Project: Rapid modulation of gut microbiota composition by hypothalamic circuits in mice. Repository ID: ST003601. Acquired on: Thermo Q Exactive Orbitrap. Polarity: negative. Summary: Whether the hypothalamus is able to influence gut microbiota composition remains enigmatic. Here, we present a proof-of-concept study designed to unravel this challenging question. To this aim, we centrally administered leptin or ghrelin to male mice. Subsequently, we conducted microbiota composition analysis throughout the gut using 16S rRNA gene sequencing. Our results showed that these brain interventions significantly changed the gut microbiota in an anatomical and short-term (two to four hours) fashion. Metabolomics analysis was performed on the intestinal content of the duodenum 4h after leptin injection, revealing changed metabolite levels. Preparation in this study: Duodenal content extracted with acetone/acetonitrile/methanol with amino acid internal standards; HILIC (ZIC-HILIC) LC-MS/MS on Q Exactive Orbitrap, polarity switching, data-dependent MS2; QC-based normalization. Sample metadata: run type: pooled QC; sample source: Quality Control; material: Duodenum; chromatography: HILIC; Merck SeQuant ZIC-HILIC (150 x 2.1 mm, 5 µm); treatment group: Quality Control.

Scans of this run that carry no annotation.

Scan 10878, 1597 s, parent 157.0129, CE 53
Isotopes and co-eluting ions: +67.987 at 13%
89.0255 1.00; 134.9307 0.31; 94.0074 0.29; 69.8975 0.28; 146.8736 0.27.

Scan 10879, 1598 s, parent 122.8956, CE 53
83.3087 1.00; 54.2456 0.83; 66.4975 0.83; 51.5765 0.80; 62.0412 0.80; 54.1281 0.69.

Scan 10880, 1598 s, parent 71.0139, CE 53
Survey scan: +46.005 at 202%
71.0140 1.00; 53.0031 0.07; 65.2968 0.07; 54.4498 0.06.

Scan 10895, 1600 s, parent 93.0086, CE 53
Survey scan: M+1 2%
93.0101 1.00; 91.4083 0.78; 63.6526 0.73; 80.6481 0.73; 55.6770 0.70; 62.9888 0.68; 58.9943 0.65.

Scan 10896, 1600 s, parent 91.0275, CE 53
79.1667 1.00; 82.2054 0.92; 59.4583 0.91; 57.0700 0.86; 63.8114 0.85.

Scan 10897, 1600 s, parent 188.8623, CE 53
61.9883 1.00; 142.8700 0.20; 124.8926 0.18; 160.8805 0.15; 91.9926 0.11.

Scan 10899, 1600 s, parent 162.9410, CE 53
61.9884 1.00; 91.9932 0.18; 141.8688 0.10; 96.0567 0.09; 95.9731 0.09; 79.9898 0.09; 75.8942 0.08; 52.9823 0.07; 53.9739 0.07.

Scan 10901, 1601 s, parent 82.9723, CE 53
65.9845 1.00.

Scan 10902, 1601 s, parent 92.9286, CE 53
65.0146 1.00; 69.5503 0.49; 52.4288 0.47; 72.6279 0.46.

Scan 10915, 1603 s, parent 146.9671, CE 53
61.9883 1.00.

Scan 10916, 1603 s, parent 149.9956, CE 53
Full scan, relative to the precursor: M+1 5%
149.9962 1.00; 91.9935 0.78; 91.9883 0.41; 106.0061 0.40; 103.9855 0.37; 63.9970 0.36; 59.9225 0.31.

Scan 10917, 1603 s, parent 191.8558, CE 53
61.9883 1.00; 145.8635 0.39; 163.8743 0.27; 191.8563 0.04; 58.9463 0.03.

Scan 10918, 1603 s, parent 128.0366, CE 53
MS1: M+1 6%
128.0368 1.00; 105.1924 0.26; 120.5230 0.22; 54.2122 0.20; 88.3935 0.20; 56.2131 0.19; 53.8253 0.17.

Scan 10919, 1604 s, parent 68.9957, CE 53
67.3095 1.00; 51.0063 0.92; 64.8665 0.86; 55.6069 0.80.

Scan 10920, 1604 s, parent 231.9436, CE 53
61.9883 1.00; 99.9269 0.10; 91.9912 0.07; 146.9666 0.04; 58.0014 0.04.

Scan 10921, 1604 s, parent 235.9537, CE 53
61.9883 1.00; 91.9904 0.07; 154.1042 0.04; 115.0778 0.03.

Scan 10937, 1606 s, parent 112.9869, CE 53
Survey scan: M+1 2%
68.9958 1.00; 112.9870 0.03.

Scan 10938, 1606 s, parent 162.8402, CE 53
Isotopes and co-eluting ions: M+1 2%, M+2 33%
162.8405 1.00; 61.9883 0.24; 91.9894 0.04; 91.9942 0.03; 82.0634 0.02.

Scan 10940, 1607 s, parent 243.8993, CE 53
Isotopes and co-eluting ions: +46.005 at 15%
61.9884 1.00; 91.9913 0.04; 243.9003 0.03; 89.9263 0.03; 168.0766 0.03.

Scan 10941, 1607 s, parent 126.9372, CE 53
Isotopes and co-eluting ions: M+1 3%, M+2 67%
82.9465 1.00; 91.9899 0.15; 101.5261 0.11; 83.4913 0.11; 61.7083 0.10.

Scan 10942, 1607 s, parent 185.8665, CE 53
61.9883 1.00; 139.8742 0.60; 157.8846 0.37; 91.9900 0.12; 57.9756 0.08; 154.8410 0.05; 56.9080 0.04.

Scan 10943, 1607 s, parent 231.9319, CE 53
61.9883 1.00; 99.9268 0.13; 91.9896 0.05; 226.1837 0.04; 90.1073 0.04; 76.9012 0.03.

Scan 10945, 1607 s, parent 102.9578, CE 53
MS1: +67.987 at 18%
61.9884 1.00; 93.4542 0.71; 81.8360 0.68; 60.4485 0.64; 87.4909 0.63; 50.2085 0.53.

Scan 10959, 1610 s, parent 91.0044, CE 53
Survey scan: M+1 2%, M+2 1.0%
76.1094 1.00; 80.0592 0.93; 71.9917 0.91; 77.9774 0.90; 87.8683 0.88; 73.1013 0.85; 59.9573 0.77; 53.0108 0.75; 59.0670 0.71.

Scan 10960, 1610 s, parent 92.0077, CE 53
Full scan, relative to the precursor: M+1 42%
57.6443 1.00; 68.6094 0.98; 52.4773 0.94; 53.1416 0.86; 54.3398 0.75.

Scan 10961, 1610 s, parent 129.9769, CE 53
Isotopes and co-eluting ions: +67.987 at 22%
61.9883 1.00; 91.9889 0.04; 91.9940 0.03; 63.5881 0.02.

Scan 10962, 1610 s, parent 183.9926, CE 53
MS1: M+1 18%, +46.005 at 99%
68.9958 1.00; 69.9992 0.45; 113.9904 0.22; 57.9756 0.10; 112.9869 0.08; 60.0571 0.04.

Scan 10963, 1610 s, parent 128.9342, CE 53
84.9437 1.00; 73.9328 0.14; 52.8329 0.13.

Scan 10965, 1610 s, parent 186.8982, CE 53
61.9883 1.00; 122.8959 0.44; 186.8995 0.07; 84.9642 0.04; 178.1757 0.04; 56.9945 0.03.

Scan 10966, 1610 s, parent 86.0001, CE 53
74.2850 1.00; 77.6102 0.96; 60.1704 0.95; 75.3501 0.94; 54.7995 0.94.

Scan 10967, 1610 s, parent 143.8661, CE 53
91.9909 1.00; 117.0812 0.48; 138.0492 0.46; 83.8755 0.45; 141.8407 0.44; 128.0805 0.42; 67.9465 0.42; 65.8991 0.38.

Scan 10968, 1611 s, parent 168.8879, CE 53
61.9883 1.00; 122.8960 0.86; 91.9929 0.50; 81.8726 0.28.

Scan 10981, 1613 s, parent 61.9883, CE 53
61.9884 1.00.

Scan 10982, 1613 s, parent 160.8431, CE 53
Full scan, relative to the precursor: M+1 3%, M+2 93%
160.8434 1.00; 91.9884 0.03; 91.9937 0.03; 151.0018 0.02; 65.9285 0.02.

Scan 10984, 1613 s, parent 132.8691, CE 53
132.8691 1.00; 68.9958 0.80; 71.0141 0.13; 91.9923 0.13; 112.9870 0.11; 115.0051 0.10; 75.0215 0.08; 65.0815 0.08; 74.9941 0.08; 87.9977 0.08.

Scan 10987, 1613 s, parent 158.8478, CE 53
158.8484 1.00; 147.4810 0.29; 61.9883 0.28; 52.8606 0.25; 58.6902 0.25; 63.6075 0.23.

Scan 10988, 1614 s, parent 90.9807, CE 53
88.6680 1.00; 65.8263 0.95.

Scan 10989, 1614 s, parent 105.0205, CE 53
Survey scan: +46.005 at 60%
59.0138 1.00; 91.9916 0.49; 100.4351 0.25; 68.2902 0.23; 84.0200 0.21; 60.3056 0.21; 63.2400 0.20; 61.2265 0.20.

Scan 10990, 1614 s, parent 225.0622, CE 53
61.9887 1.00; 104.9296 0.91; 87.9262 0.89; 91.9904 0.66; 58.9912 0.31.

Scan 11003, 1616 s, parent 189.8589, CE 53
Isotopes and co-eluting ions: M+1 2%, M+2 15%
61.9883 1.00; 143.8665 0.61; 161.8770 0.41; 189.8589 0.06.

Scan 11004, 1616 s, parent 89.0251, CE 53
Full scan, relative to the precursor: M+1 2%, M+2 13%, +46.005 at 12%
89.0252 1.00; 69.4762 0.03; 62.0454 0.02; 55.5754 0.02.

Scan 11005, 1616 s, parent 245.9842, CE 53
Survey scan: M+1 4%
61.9884 1.00.

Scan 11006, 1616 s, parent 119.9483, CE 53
61.9884 1.00.

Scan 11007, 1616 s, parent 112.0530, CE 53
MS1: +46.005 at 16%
112.0531 1.00; 83.3679 0.13; 69.0497 0.13; 69.3851 0.11.

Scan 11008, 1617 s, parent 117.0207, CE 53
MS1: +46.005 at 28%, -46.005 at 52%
73.0296 1.00; 99.9268 0.47; 91.9897 0.21.

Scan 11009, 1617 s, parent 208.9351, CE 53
91.9912 1.00; 61.9884 0.85; 64.2005 0.68; 67.1712 0.50.

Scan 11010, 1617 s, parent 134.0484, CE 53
134.0487 1.00; 107.0378 0.66; 91.9907 0.65; 114.9612 0.39.

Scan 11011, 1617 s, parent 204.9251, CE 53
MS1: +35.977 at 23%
61.9884 1.00; 91.9924 0.11; 119.0502 0.08; 70.6354 0.07; 91.1749 0.07; 77.6548 0.07; 86.8454 0.07; 53.1259 0.07; 52.2572 0.07; 96.4799 0.07; 63.3144 0.06; 55.2435 0.06; 53.6976 0.06.

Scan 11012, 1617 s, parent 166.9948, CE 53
68.9957 1.00; 91.9930 0.26; 52.8992 0.18; 51.0142 0.17.

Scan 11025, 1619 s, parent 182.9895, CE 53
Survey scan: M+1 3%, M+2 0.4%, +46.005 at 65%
68.9958 1.00; 112.9871 0.29.

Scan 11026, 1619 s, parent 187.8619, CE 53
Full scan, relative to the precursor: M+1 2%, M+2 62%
61.9883 1.00; 141.8695 0.70; 159.8801 0.44; 187.8621 0.08.
